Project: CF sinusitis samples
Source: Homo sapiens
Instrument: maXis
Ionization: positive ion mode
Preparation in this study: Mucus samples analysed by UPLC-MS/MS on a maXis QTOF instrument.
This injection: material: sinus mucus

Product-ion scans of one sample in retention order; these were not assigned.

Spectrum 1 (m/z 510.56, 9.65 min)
88.20:12 129.98:27 132.99:28 138.28:3 143.50:8 149.43:8 158.97:23 226.96:32 239.97:24 240.92:32 254.31:20 262.26:24 277.14:23 282.32:23 286.32:27 305.17:30 357.15:24 367.09:6 397.18:23 480.83:17 492.56:18 493.55:17 506.25:11 508.59:21 510.37:22 510.42:26 510.57:100 510.95:7

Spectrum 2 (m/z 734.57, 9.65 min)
50.83:14 158.96:24 184.07:100 221.14:14 226.95:47 242.94:17 265.97:14 270.98:12 309.13:13 311.94:21 381.29:14 417.85:17 445.37:13 456.31:16 462.88:15 479.23:15 495.05:15 505.27:18 508.86:16 530.82:22 534.78:13 536.81:15 570.80:13 602.86:13 642.94:15 670.82:15 734.57:21 734.96:21

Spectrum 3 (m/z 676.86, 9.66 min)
104.11:11 129.99:12 184.07:100 185.08:10 200.95:33 226.97:10 226.98:13 241.97:9 269.93:11 270.98:18 298.31:9 323.88:10 332.92:10 336.93:39 339.14:12 360.97:12 379.24:9 391.87:10 404.89:9 404.92:14 429.12:9 431.32:10 436.27:10 580.80:13 641.94:14 642.81:9 674.53:9 674.67:10

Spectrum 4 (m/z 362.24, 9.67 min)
90.98:12 91.18:7 147.12:14 158.96:33 176.97:10 222.90:20 226.95:13 230.06:17 232.06:24 283.87:12 294.07:19 345.24:5 362.24:100

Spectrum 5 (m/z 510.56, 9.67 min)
121.11:27 129.99:26 133.98:25 149.13:36 158.97:34 217.02:22 227.96:22 236.13:19 254.29:20 258.29:20 262.24:23 282.31:21 298.91:20 344.87:31 371.05:22 377.14:28 400.23:15 412.83:16 442.34:21 444.82:24 464.53:22 471.36:19 473.45:19 488.84:14 492.57:16 507.32:39 510.33:19 510.56:100

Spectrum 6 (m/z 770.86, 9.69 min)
107.96:18 135.00:30 135.12:18 158.97:44 159.96:17 164.01:40 184.07:42 201.28:15 209.08:16 226.95:100 243.94:15 294.94:50 354.32:19 362.93:87 430.92:64 430.96:27 434.85:17 447.23:22 447.97:17 480.83:18 554.77:17 569.30:17 569.77:19 606.55:18 634.88:18 660.67:16 767.81:17 770.61:22

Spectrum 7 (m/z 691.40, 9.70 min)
158.96:24 184.07:30 200.95:36 216.92:27 226.95:37 240.92:21 243.94:20 254.30:19 256.97:20 265.96:18 301.22:22 303.19:22 330.89:21 331.14:19 352.90:22 352.93:24 398.87:20 401.26:18 420.89:20 446.81:21 485.82:31 560.82:18 586.77:17 610.89:26 689.33:24 689.50:22 691.40:100 691.62:22

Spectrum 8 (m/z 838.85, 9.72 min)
125.00:49 147.00:24 158.96:28 184.07:29 226.95:94 258.92:24 294.94:24 310.91:28 336.92:24 362.93:65 376.90:24 430.91:100 431.90:22 432.91:21 467.43:24 499.91:38 500.82:29 523.81:34 536.40:23 577.52:22 635.88:22 696.75:23 707.77:25 723.80:32 748.23:22 777.61:30 782.57:26 838.65:22

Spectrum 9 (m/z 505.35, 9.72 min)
135.08:31 193.08:40 200.95:38 216.93:39 226.96:66 232.92:42 262.25:46 277.14:47 330.89:34 371.15:34 371.18:57 420.82:44 420.87:44 426.42:30 434.88:30 437.24:41 437.36:100 438.38:55 439.36:33 445.28:29 462.26:59 478.42:46 480.82:30 488.84:35 503.39:41 503.43:30 505.24:34 505.31:43

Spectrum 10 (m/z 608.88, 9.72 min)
129.99:12 137.02:13 158.96:14 171.01:11 200.74:13 200.95:100 201.96:13 226.96:14 255.12:13 257.16:11 265.97:14 268.93:11 270.98:12 277.94:12 281.06:13 284.28:12 329.25:11 337.14:11 362.86:15 378.94:14 437.88:12 470.94:12 546.85:13 566.14:13 578.82:11 586.75:16 606.40:14 606.64:14

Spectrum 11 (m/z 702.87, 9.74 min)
150.13:9 158.96:8 159.98:11 184.07:7 219.04:9 226.95:100 227.95:9 229.49:7 286.31:9 294.94:22 357.15:9 362.93:33 384.10:7 432.92:6 435.27:9 437.45:7 472.92:7 515.79:9 524.81:10 544.14:7 544.86:8 565.32:9 565.43:8 640.48:8 699.27:32 699.54:7 700.58:7 701.26:8

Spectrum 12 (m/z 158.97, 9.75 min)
117.07:48 117.96:45 118.06:44 131.06:57 145.08:42 146.09:100

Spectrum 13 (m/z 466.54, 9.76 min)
128.95:3 129.99:2 135.00:2 158.96:4 162.94:2 192.93:3 214.25:2 237.07:3 238.01:2 240.92:3 240.94:3 242.29:3 243.30:2 243.92:2 264.96:2 270.31:3 277.15:3 293.14:2 321.13:3 390.84:2 399.19:3 425.02:4 434.82:2 464.38:2 464.41:2 466.54:100 466.62:2 466.68:2

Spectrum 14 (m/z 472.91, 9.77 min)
116.06:37 123.04:31 132.98:34 135.00:100 146.98:33 156.13:12 158.97:63 160.08:31 161.81:13 178.14:39 179.07:28 200.95:56 201.96:16 295.04:19 298.91:34 301.22:21 305.01:26 312.88:25 313.19:20 333.24:12 372.87:16 417.22:21 420.85:26 443.36:16 451.11:25 453.39:26 471.10:31 471.32:22

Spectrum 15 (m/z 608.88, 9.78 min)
90.98:10 132.99:10 135.00:11 136.05:10 158.96:17 200.95:100 201.96:25 226.96:21 266.15:14 268.94:11 269.13:14 270.87:10 270.98:14 277.26:11 288.88:10 288.94:13 310.93:10 332.22:10 336.93:12 339.14:9 345.15:11 345.22:13 355.13:13 430.84:9 539.82:9 577.50:11 606.46:9 606.84:9

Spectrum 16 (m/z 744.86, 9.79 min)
146.98:26 147.00:33 173.01:27 177.00:22 177.17:32 184.07:24 200.95:46 226.95:52 265.97:22 267.16:26 298.91:30 329.17:23 336.93:100 354.19:24 362.92:22 385.18:26 404.91:52 404.96:30 406.93:27 472.92:26 544.87:27 556.80:26 566.82:25 605.55:55 606.56:39 683.52:23 742.55:26 744.83:24

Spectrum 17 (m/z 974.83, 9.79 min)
158.96:38 226.95:59 228.97:41 275.18:27 336.92:36 430.91:44 437.36:28 566.89:100 567.87:39 631.12:34 690.81:32 702.88:32 710.31:34 730.56:30 766.70:36 782.58:39 797.90:34 798.69:34 805.75:34 808.94:31 811.71:42 817.25:29 818.88:33 825.69:36 850.72:33 857.67:36 888.79:34 892.68:39

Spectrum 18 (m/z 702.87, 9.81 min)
119.09:10 120.99:11 129.99:10 135.01:9 150.98:11 158.96:18 161.02:9 171.06:8 184.08:9 197.98:10 226.95:100 227.96:10 228.97:13 235.18:9 270.97:9 294.94:21 296.94:10 339.28:9 362.87:8 362.92:10 364.35:8 423.88:8 466.54:18 546.78:11 637.46:8 665.45:8 687.59:9 701.23:9

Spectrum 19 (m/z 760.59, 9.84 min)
61.42:5 104.11:6 125.00:6 184.07:100 185.08:13 200.96:9 216.93:8 226.96:12 228.96:5 265.98:5 282.94:5 285.94:5 294.94:5 311.25:7 326.92:5 352.89:6 362.92:5 362.96:5 379.27:5 393.30:6 400.87:5 442.88:5 466.54:5 556.77:6 615.55:6 697.50:5 757.54:10 760.57:12

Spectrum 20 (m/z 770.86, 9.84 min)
158.96:20 164.01:12 184.08:22 185.08:19 211.10:14 226.95:100 227.96:11 235.12:25 294.94:13 295.94:13 336.94:17 362.93:80 363.93:13 413.26:11 430.91:18 436.10:11 443.17:13 447.92:12 466.88:13 498.91:14 548.81:17 587.30:13 605.56:16 614.31:11 638.45:13 700.70:12 725.49:34 769.28:12

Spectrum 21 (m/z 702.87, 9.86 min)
158.97:19 200.96:6 226.95:100 227.96:9 228.96:7 230.95:8 235.18:16 237.19:7 247.21:9 252.27:9 264.27:46 265.27:9 267.19:8 294.94:13 299.92:10 301.21:7 362.93:26 363.94:7 406.34:7 429.29:7 444.33:7 466.54:25 466.57:7 467.54:8 517.47:14 521.52:11 635.43:7 699.41:7

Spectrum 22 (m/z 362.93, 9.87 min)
90.80:44 90.98:55 121.11:65 158.96:72 159.59:21 226.95:100 282.88:26 300.89:56 358.02:25 360.27:35 361.25:54 363.24:37

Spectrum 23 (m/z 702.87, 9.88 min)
148.96:7 158.96:8 200.95:7 226.95:100 227.96:9 235.18:9 244.96:7 256.26:8 264.27:21 265.27:7 282.28:7 294.94:25 362.93:24 364.99:7 430.90:7 430.93:8 433.83:8 434.90:7 466.53:7 489.91:7 491.51:10 520.51:14 520.54:8 548.81:8 577.52:8 631.40:7 700.49:7 700.71:10

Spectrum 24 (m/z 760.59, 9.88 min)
103.02:11 146.98:5 158.97:9 184.07:100 185.08:8 186.08:6 200.95:10 216.92:6 226.95:16 242.93:5 243.94:4 265.16:5 268.96:5 286.97:5 315.10:6 339.29:6 352.90:17 404.91:4 421.92:5 469.37:6 474.93:5 512.83:5 534.85:8 573.49:5 576.78:5 592.29:5 600.56:5 760.58:13

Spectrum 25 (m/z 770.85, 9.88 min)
164.01:31 184.07:81 200.95:19 226.95:100 294.95:26 296.95:20 361.00:22 362.93:61 375.16:18 378.39:18 381.29:17 404.36:19 430.91:88 441.25:18 447.90:18 496.83:16 499.48:21 524.91:17 525.82:21 557.80:20 588.79:24 590.79:18 591.15:20 605.56:27 609.78:16 627.53:28 660.81:20 768.55:22

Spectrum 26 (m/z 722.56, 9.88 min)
132.99:16 136.12:17 158.96:25 184.07:17 190.92:16 200.96:17 226.95:46 242.93:15 243.94:27 244.98:19 269.00:21 279.27:17 301.16:15 306.14:22 310.93:15 333.28:21 362.93:17 364.87:19 381.29:16 396.02:15 433.24:19 439.23:19 446.88:20 649.78:16 719.39:15 722.49:30 722.55:100 722.70:18

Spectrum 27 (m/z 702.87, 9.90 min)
148.99:8 158.96:12 177.12:11 184.07:8 226.95:100 227.95:9 228.96:10 235.18:13 237.15:7 253.10:7 264.27:21 294.94:17 362.93:22 363.48:7 363.92:6 364.03:7 398.87:7 405.26:8 465.95:7 466.54:25 499.23:9 521.54:6 587.98:10 631.20:7 641.42:9 660.34:7 699.60:7 701.30:11

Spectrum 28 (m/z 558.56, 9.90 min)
66.76:22 135.01:20 135.06:29 158.96:38 162.94:21 181.08:24 200.95:23 216.92:43 218.93:40 226.95:63 240.92:44 244.89:23 269.01:19 271.29:30 308.91:35 309.90:20 312.88:22 330.89:24 348.89:23 365.13:20 370.15:19 380.87:20 448.84:30 478.79:19 537.82:20 555.56:19 556.27:19 558.57:100

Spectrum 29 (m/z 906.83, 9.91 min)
158.97:16 159.96:18 200.95:13 215.07:15 226.95:52 227.97:15 294.94:40 294.97:15 362.93:22 430.92:100 431.93:14 434.00:13 498.90:16 500.91:18 566.89:29 568.89:14 634.88:22 650.82:17 666.12:23 670.84:14 693.82:15 702.85:19 762.83:14 818.79:18 821.75:14 850.59:14 903.71:14 906.60:17

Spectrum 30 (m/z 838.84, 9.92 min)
158.96:22 184.07:26 208.01:30 226.95:100 227.95:25 228.95:27 351.00:24 362.93:92 363.24:20 430.85:24 430.92:94 431.92:34 432.91:20 446.90:21 466.53:28 469.36:21 498.22:22 498.91:73 550.79:22 566.89:38 609.83:21 620.76:25 641.75:26 651.55:20 652.56:28 706.78:21 782.55:20 835.58:22

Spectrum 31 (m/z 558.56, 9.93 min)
129.99:33 148.00:34 158.96:37 200.95:31 203.09:35 208.95:36 216.93:100 220.94:30 222.13:43 226.95:67 228.97:37 230.93:59 240.92:77 262.25:36 299.11:32 308.90:67 330.89:41 362.92:30 376.90:51 382.30:40 384.91:44 416.89:32 473.35:32 490.84:30 556.54:37 556.81:39 558.25:37 558.57:49

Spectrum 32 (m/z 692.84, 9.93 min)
141.96:17 153.05:16 158.97:26 200.95:45 216.92:33 226.95:100 228.95:16 289.14:18 336.93:21 337.20:17 339.20:17 353.09:20 412.83:23 422.95:19 466.53:17 467.54:21 471.30:19 508.85:27 512.83:18 513.39:24 513.81:18 514.48:19 523.01:20 557.40:17 570.87:21 626.42:22 690.53:17 692.97:17

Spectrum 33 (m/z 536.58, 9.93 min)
107.97:25 128.95:27 140.96:24 158.96:22 159.97:17 197.97:20 200.95:17 226.95:27 226.99:24 230.92:16 251.08:18 265.96:20 282.27:19 284.29:18 298.91:16 320.92:24 321.17:27 324.51:15 325.06:21 329.24:26 333.82:16 336.84:17 357.14:15 381.18:25 381.30:18 389.83:21 498.28:19 536.58:100

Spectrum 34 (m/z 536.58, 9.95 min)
129.99:22 140.96:13 158.96:25 164.94:10 197.97:19 226.96:12 226.97:18 229.11:11 245.14:14 262.25:11 265.96:14 266.89:10 268.31:9 279.15:9 284.30:15 284.33:10 312.87:11 333.24:13 355.08:9 382.86:10 416.89:10 439.55:10 471.29:18 474.37:9 533.36:13 534.34:14 536.32:11 536.58:100

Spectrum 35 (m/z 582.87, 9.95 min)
96.93:21 104.10:24 135.00:27 158.97:24 200.97:22 226.95:100 239.96:21 242.93:19 243.94:31 244.98:21 249.16:23 262.22:22 308.91:21 312.04:19 312.88:21 315.01:19 319.02:19 322.96:24 330.90:21 360.18:22 373.90:30 380.88:34 382.82:19 390.85:20 398.88:21 452.82:29 484.87:21 581.27:27

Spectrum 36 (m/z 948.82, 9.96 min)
158.96:48 174.94:53 226.95:86 265.97:48 270.98:50 294.94:54 336.93:46 362.93:40 430.92:53 471.93:44 472.93:47 474.94:57 498.91:41 537.93:46 540.89:100 542.94:83 584.81:61 587.58:39 610.92:42 625.51:38 634.78:44 740.55:38 767.73:47 768.75:40 768.80:62 779.83:62 810.60:50 850.66:42

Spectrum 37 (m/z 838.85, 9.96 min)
103.02:20 158.97:39 159.04:20 184.08:16 208.00:40 226.95:74 227.95:27 265.98:18 279.67:27 294.94:36 362.93:100 363.03:18 366.91:18 381.31:20 385.24:16 427.55:16 430.92:85 430.99:26 431.92:31 454.93:20 466.52:18 499.96:16 544.83:17 567.91:19 650.52:18 668.92:16 723.84:16 760.82:17

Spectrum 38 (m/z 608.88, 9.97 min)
135.00:17 135.08:16 137.06:20 158.96:21 197.98:17 200.95:100 201.95:17 202.96:19 226.96:61 228.01:16 249.17:20 265.96:15 268.93:17 268.97:18 283.00:14 284.29:20 284.99:17 301.89:17 321.21:16 322.86:17 336.93:20 398.88:15 500.81:14 535.28:16 536.57:14 575.39:18 589.12:15 606.90:15

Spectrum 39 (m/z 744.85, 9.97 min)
132.98:20 135.00:27 153.13:21 158.97:21 181.96:20 200.95:64 202.96:24 226.95:100 268.96:49 270.98:34 302.04:19 336.93:37 401.94:19 404.92:60 406.97:26 430.91:20 472.90:35 475.33:25 502.81:23 562.77:23 573.79:19 581.79:25 582.77:24 590.45:20 605.55:46 606.21:18 742.47:21 744.63:22

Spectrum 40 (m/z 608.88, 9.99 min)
132.99:11 133.08:14 135.00:25 137.00:9 158.96:20 170.20:11 198.97:9 200.35:10 200.96:100 201.23:11 201.96:13 226.95:39 230.94:9 250.19:9 256.97:13 265.97:10 268.94:23 270.98:13 320.88:11 335.23:10 336.01:9 336.93:24 406.14:14 437.20:12 488.85:18 562.78:11 606.40:10 606.70:10

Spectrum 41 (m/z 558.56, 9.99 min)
135.01:33 158.97:49 191.03:30 200.95:34 216.93:91 218.92:30 226.96:91 240.92:30 263.16:35 308.90:100 309.90:28 330.89:33 374.88:22 380.86:22 387.31:19 416.89:17 428.26:23 467.42:14 472.80:21 473.42:20 490.44:33 510.51:20 518.83:20 525.21:25 529.79:52 555.46:49 558.45:24 558.58:26

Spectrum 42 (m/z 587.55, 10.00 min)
137.06:12 158.97:12 159.97:14 200.95:14 226.95:27 253.11:21 257.15:14 265.97:17 315.18:16 342.96:14 370.15:13 385.18:10 386.17:14 390.87:13 404.94:11 449.36:12 477.21:14 480.83:11 501.28:14 526.53:17 539.59:12 554.87:15 561.37:18 585.43:19 585.89:19 587.39:11 587.55:100 587.62:12

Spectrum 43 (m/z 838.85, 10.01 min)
130.97:19 150.98:15 158.96:18 184.07:32 186.99:16 207.99:29 208.99:17 226.95:50 242.93:17 294.94:40 332.91:15 343.01:18 362.93:69 392.40:16 414.94:17 430.92:100 482.85:16 498.90:29 567.93:15 606.78:15 610.87:19 616.85:17 660.80:16 667.75:18 676.86:15 708.75:18 784.59:16 836.68:15

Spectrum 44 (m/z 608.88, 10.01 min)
129.99:10 135.00:12 140.96:15 158.97:23 182.05:12 198.15:9 200.95:100 216.92:10 226.95:19 227.96:9 253.11:9 257.18:13 262.91:12 265.96:11 270.98:24 285.13:10 298.92:10 336.93:22 367.26:10 401.23:9 404.91:10 447.90:9 564.21:16 566.60:9 577.53:9 600.85:14 601.13:11 605.53:10

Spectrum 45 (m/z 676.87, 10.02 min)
158.96:30 174.94:30 184.07:98 185.08:39 194.52:31 200.95:72 226.95:100 268.98:32 336.93:99 337.94:38 345.15:31 401.95:43 404.91:57 404.97:37 405.92:37 446.37:37 466.53:30 469.92:33 472.91:36 476.17:41 480.82:30 496.02:33 516.82:30 540.89:41 547.79:33 590.28:31 610.88:30 674.63:37

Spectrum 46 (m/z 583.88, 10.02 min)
106.95:28 129.99:31 140.14:33 158.97:71 175.03:36 226.95:100 227.96:62 228.95:29 242.92:56 243.95:60 264.94:31 277.17:35 301.23:32 308.90:36 309.90:41 310.93:69 362.94:43 379.91:31 379.95:31 398.88:61 448.86:29 451.38:32 536.58:32 550.35:30 581.31:30 581.34:32 582.35:34 583.88:31

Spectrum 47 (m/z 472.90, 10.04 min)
123.04:15 129.99:17 135.00:15 141.95:13 172.11:16 197.98:15 200.95:100 201.95:12 202.95:11 226.95:14 268.94:13 268.98:14 270.98:24 301.13:13 309.98:12 317.13:11 333.17:12 361.24:11 401.20:14 402.21:13 413.27:12 470.28:12 471.10:21 471.23:19 471.29:13 471.34:35 473.15:16 473.27:11

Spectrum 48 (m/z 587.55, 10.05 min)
123.04:24 198.96:16 200.96:19 214.13:14 223.09:18 226.96:42 244.98:17 249.15:15 318.18:16 362.85:14 371.15:19 372.84:18 391.32:19 423.19:13 433.88:16 434.90:13 452.40:14 453.20:15 490.19:17 513.90:17 520.83:21 533.35:15 542.40:19 544.39:14 585.38:22 585.55:14 587.41:18 587.55:100

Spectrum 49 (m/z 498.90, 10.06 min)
90.97:10 140.96:6 158.96:100 161.01:8 162.94:7 208.94:9 226.95:81 227.96:9 230.93:18 235.15:7 270.92:7 276.95:8 294.95:7 300.89:7 311.15:13 322.87:10 341.88:9 349.18:10 362.87:8 365.86:5 383.19:9 383.27:6 393.23:5 483.38:6 496.35:12 496.39:6 496.85:8 497.32:7

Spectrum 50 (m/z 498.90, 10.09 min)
90.97:9 123.05:11 135.08:12 158.91:8 158.97:75 159.97:6 161.53:4 209.07:9 226.95:100 227.96:12 230.93:11 231.06:6 294.94:9 322.86:9 340.88:6 344.85:6 352.87:8 362.24:13 381.85:6 414.22:6 420.82:6 443.22:6 465.25:6 496.38:6 496.55:8 497.28:10 497.32:8 497.35:10

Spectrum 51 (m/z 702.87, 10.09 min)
158.97:24 184.07:6 194.87:8 226.95:100 227.96:14 242.93:8 294.94:19 295.94:6 297.05:6 320.88:6 339.29:7 347.23:9 348.30:7 356.87:6 362.93:14 364.26:7 398.89:6 430.92:12 432.84:8 466.54:7 482.83:8 498.82:6 592.77:6 632.39:6 665.90:6 667.24:6 684.80:7 691.54:7
